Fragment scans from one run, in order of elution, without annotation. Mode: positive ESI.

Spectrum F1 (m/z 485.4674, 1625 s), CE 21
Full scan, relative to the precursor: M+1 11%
> 329.744=31
> 312.090=28
> 296.705=27
> 236.759=28
> 192.056=26
> 181.178=25
> 151.135=30
> 122.030=24
> 103.131=34
> 102.128=100
> 79.903=30

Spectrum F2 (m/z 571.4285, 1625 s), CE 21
> 571.430=100
> 562.915=36
> 203.321=25
> 177.613=22
> 133.086=67
> 130.295=25
> 119.568=23

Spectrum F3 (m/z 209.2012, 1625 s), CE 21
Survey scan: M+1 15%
> 209.201=100
> 149.023=4
> 127.123=1

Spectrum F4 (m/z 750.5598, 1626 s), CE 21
> 750.560=79
> 512.114=10
> 442.861=14
> 296.969=10
> 271.761=10
> 126.006=9
> 88.112=100

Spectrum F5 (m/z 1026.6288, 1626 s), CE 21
> 1026.627=100
> 981.681=10
> 787.477=13
> 731.414=29
> 700.348=10
> 677.224=10
> 675.354=18
> 619.287=21
> 563.228=21
> 495.410=10
> 387.282=10
> 237.111=13

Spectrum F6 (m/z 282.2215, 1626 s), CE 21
> 282.222=100
> 159.154=1
> 155.036=1
> 104.947=1
> 78.907=1

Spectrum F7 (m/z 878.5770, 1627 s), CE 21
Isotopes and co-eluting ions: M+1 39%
> 878.578=100
> 749.424=8
> 731.420=13
> 675.352=19
> 619.288=17
> 583.362=10
> 581.236=15
> 563.226=14
> 527.300=56
> 471.236=38
> 426.754=6
> 415.175=28
> 409.736=6
> 391.133=6
> 301.365=6
> 197.176=6
> 113.901=6

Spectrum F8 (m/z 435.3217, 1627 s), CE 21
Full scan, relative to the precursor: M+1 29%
> 435.324=100
> 308.031=54
> 274.149=57
> 185.239=57
> 143.028=57
> 112.942=55

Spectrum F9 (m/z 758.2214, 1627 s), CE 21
> 758.221=100
> 518.574=3
> 503.106=10
> 429.089=12
> 415.036=10
> 412.755=2
> 372.914=3
> 359.029=10
> 355.070=12
> 344.976=3
> 341.018=7
> 336.027=3
> 308.925=3
> 299.062=32
> 294.784=3
> 281.052=12
> 256.064=3
> 239.095=6
> 225.043=3
> 221.084=8
> 184.074=16
> 149.045=9

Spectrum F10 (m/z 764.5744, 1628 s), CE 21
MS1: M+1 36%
> 764.575=45
> 527.916=7
> 358.800=7
> 314.232=7
> 266.714=7
> 248.303=8
> 220.783=7
> 200.138=6
> 158.965=8
> 112.113=8
> 102.128=100
> 82.059=6

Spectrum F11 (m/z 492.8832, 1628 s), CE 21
> 103.131=6
> 102.128=100
> 85.101=4

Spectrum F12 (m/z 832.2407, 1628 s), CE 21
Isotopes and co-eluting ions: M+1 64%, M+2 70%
> 832.239=100
> 421.781=6
> 415.038=8
> 355.071=47
> 350.798=6
> 299.062=16
> 285.009=8
> 281.052=9
> 241.012=6
> 239.094=6
> 221.084=13
> 158.964=13
> 111.915=6

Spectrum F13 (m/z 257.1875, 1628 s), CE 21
> 257.188=100
> 195.013=4

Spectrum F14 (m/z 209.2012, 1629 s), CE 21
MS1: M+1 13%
> 168.029=66
> 150.027=100
> 139.033=54
> 136.996=54
> 121.849=55
> 107.899=59
> 106.963=60
> 87.916=59
> 48.910=53

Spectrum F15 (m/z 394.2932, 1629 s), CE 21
> 394.299=95
> 318.132=65
> 287.259=48
> 227.995=48
> 209.117=77
> 188.124=47
> 151.028=100
> 150.026=56
> 149.023=53
> 65.977=55

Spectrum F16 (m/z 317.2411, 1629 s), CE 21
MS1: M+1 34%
> 220.251=14
> 113.121=14
> 102.128=100
> 67.991=14
> 63.904=14

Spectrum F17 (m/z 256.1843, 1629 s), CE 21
> 256.184=100
> 194.009=7

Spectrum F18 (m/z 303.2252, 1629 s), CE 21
> 258.103=17
> 239.056=18
> 102.128=100
> 69.912=20
> 56.897=18

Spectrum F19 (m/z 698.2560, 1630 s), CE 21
> 698.253=100
> 470.194=26
> 369.122=35
> 340.016=20
> 316.822=19
> 295.104=20
> 268.326=17
> 262.081=20
> 239.094=33
> 225.041=26
> 221.085=50
> 87.989=17

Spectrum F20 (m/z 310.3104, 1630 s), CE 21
> 310.310=100
> 276.723=4
> 242.249=6
> 228.233=4
> 207.186=89
> 125.107=47
> 112.022=7
> 89.094=6

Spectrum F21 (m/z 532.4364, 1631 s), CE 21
> 344.026=44
> 294.117=43
> 142.122=100
> 83.074=42

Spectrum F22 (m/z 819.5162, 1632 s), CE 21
> 429.240=100
> 265.321=77
> 235.707=83
> 227.506=100
> 217.778=80
> 155.438=99
> 95.223=86

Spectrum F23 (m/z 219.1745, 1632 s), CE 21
> 219.174=100
> 74.905=2

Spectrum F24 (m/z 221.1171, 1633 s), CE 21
> 221.117=100
> 184.196=5
> 165.054=6
> 90.977=13

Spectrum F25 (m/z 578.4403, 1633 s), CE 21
> 223.999=85
> 172.021=100
> 141.946=86
> 107.967=99
> 84.912=86

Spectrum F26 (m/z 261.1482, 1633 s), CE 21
> 261.146=100
> 257.147=64
> 241.875=71
> 131.917=74
> 125.068=74

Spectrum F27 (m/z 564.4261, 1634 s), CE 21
> 520.930=69
> 362.917=81
> 280.975=69
> 269.920=70
> 192.820=70
> 183.014=75
> 158.832=98
> 124.996=74
> 89.060=100
> 66.067=68

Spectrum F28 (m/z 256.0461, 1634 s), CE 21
> 256.046=100
> 194.009=58

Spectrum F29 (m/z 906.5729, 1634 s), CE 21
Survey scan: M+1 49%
> 906.573=100
> 721.355=3
> 703.345=4
> 665.296=4
> 647.284=4
> 619.289=3
> 611.356=7
> 609.232=27
> 591.222=14
> 563.229=8
> 555.295=17
> 499.233=10
> 443.170=56
> 429.090=3
> 359.028=2
> 355.070=5
> 221.084=2
> 219.174=7
> 210.116=2
> 205.122=4

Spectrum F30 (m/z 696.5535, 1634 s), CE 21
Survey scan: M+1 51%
> 695.039=25
> 622.575=27
> 594.823=30
> 546.586=26
> 413.266=100
> 398.055=25
> 388.280=24
> 377.301=30
> 347.904=31
> 258.290=25
> 228.759=25
> 173.878=22
> 158.964=97
> 151.987=25
> 129.921=26

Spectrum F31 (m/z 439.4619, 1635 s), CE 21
> 383.142=100
> 371.103=85
> 314.278=74
> 272.075=66
> 234.049=64
> 102.128=67
> 89.963=67
> 60.966=81

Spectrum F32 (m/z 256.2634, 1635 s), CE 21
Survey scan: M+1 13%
> 256.263=100
> 194.009=3

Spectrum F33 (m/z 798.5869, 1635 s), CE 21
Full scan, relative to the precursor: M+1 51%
> 552.863=22
> 393.686=23
> 319.312=23
> 236.194=25
> 203.086=100
> 184.973=18
> 158.965=22

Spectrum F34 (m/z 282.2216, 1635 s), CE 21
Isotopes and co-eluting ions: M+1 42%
> 282.222=100
> 202.065=2
> 193.005=1
> 150.049=1
> 102.912=1
> 64.975=1

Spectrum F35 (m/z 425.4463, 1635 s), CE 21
> 373.341=13
> 288.922=27
> 202.067=25
> 182.002=12
> 179.141=12
> 173.847=11
> 158.964=100
> 149.023=23
> 99.003=11
> 90.977=26
> 64.977=17
> 63.982=12

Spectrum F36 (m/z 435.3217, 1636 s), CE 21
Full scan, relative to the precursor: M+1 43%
> 435.325=100
> 432.160=45
> 361.848=38
> 304.961=37
> 263.105=38
> 200.932=37
> 140.985=40
> 108.911=38
> 68.887=39

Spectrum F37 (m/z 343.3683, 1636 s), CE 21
> 327.922=79
> 287.754=82
> 149.822=75
> 136.174=75
> 110.970=76
> 106.990=87
> 80.023=80
> 67.052=100

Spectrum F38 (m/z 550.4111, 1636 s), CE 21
> 550.413=67
> 398.022=57
> 336.878=54
> 307.978=60
> 307.927=51
> 298.748=57
> 219.779=54
> 201.058=56
> 169.861=55
> 158.183=53
> 124.916=58
> 80.948=100

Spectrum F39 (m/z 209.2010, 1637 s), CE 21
> 209.201=100
> 167.034=1
> 149.023=10

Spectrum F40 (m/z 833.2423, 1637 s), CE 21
> 833.241=100
> 672.165=8
> 415.039=7
> 356.071=24
> 355.070=29
> 299.063=7
> 286.833=6
> 276.952=7
> 239.095=12
> 227.262=8
> 207.031=7
> 158.964=14
> 143.115=7

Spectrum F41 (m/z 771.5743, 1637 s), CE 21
> 762.446=28
> 579.078=27
> 549.620=31
> 476.734=26
> 413.667=27
> 413.267=100
> 362.927=32
> 342.864=24
> 289.115=27
> 267.183=26
> 139.879=30
> 111.898=26

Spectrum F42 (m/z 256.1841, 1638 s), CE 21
> 256.184=100
> 194.009=7
> 88.076=1

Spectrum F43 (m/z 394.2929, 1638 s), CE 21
> 209.118=58
> 168.038=52
> 152.031=38
> 151.028=68
> 150.027=100
> 149.023=79
> 148.176=36
> 122.115=39
> 110.975=36
> 86.037=31
> 85.980=32
> 83.956=38
> 71.086=73
> 56.948=41

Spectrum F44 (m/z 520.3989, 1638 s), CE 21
> 402.542=89
> 217.201=100
> 143.717=83
> 92.316=85
> 87.453=77
> 87.366=75
> 71.182=90
> 64.934=71

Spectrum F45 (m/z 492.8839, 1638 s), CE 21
> 103.131=4
> 102.128=100
> 85.101=4

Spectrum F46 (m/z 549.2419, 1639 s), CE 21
> 549.237=53
> 413.265=100
> 253.047=54
> 188.802=48
> 178.227=42
> 99.094=50
> 75.094=45
> 64.036=50

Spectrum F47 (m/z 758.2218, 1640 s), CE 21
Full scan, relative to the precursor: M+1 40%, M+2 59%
> 758.221=100
> 651.741=3
> 546.075=3
> 545.386=3
> 519.462=3
> 503.108=11
> 465.690=4
> 429.089=14
> 415.036=15
> 359.028=14
> 355.071=15
> 341.018=8
> 299.061=31
> 281.051=16
> 243.031=3
> 239.095=5
> 225.043=5
> 221.084=5
> 184.073=15
> 149.045=8
> 101.991=3

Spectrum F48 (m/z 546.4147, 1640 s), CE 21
> 523.432=30
> 230.170=28
> 156.138=100
> 153.830=31
> 135.082=26
> 115.022=29
> 69.943=27

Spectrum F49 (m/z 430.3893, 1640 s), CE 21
> 430.389=16
> 341.327=6
> 320.870=5
> 311.295=8
> 311.168=6
> 226.820=5
> 208.953=7
> 162.803=6
> 158.964=100
> 64.977=12
> 60.081=29

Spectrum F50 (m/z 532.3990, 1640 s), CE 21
> 506.685=17
> 441.130=18
> 422.336=14
> 414.173=15
> 413.267=35
> 178.868=16
> 142.123=100
> 140.976=15
> 111.054=15

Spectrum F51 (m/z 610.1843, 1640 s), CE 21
> 610.185=100
> 542.812=11
> 489.053=11
> 390.429=10
> 388.997=10
> 373.780=10
> 356.071=11
> 355.070=85
> 299.062=17
> 260.095=12
> 239.095=10
> 221.084=12
> 73.047=16

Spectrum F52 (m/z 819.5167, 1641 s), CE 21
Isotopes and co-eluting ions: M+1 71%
> 659.999=28
> 494.826=38
> 429.241=100
> 341.693=30
> 325.798=28
> 288.075=31
> 152.010=26
> 119.891=30
> 119.015=27
> 86.939=28

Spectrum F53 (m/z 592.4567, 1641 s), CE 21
> 476.395=100
> 412.223=94
> 389.473=89
> 249.000=87
> 104.075=88
> 67.062=85

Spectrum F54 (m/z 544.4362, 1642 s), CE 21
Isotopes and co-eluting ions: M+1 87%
> 414.270=100
> 352.842=52
> 328.756=65
> 297.270=53
> 235.252=62
> 178.177=58
> 137.988=59
> 116.969=61
> 66.923=61
> 63.920=53

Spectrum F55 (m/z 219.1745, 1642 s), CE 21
> 219.174=100
> 113.983=2

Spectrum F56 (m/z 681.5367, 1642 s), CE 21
> 413.266=100
> 333.344=81
> 276.169=84
> 184.777=75

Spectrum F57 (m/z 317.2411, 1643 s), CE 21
> 203.085=100
> 192.775=21
> 174.097=20
> 167.079=19
> 149.018=25
> 102.128=46

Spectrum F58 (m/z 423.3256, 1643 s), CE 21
> 423.326=100
> 297.082=3
> 149.023=7
> 71.086=4
> 69.070=4

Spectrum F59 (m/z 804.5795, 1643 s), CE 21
> 415.272=3
> 414.270=100
> 413.266=98
> 301.141=5

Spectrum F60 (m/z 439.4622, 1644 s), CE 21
> 275.950=92
> 269.412=91
> 201.961=100
> 158.283=92
> 129.616=88
> 114.634=95
> 85.679=88
> 64.622=86
> 53.681=83

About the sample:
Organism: Homo sapiens; human cytomegalovirus
MS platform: Thermo Orbitrap Exploris 240
Material: cultured primary fibroblast cells
Strain: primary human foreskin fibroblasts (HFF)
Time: 72 hours post infection
Treatment: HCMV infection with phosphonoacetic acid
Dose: 100 ug/mL
Method: positive mode, reversed phase C18
Data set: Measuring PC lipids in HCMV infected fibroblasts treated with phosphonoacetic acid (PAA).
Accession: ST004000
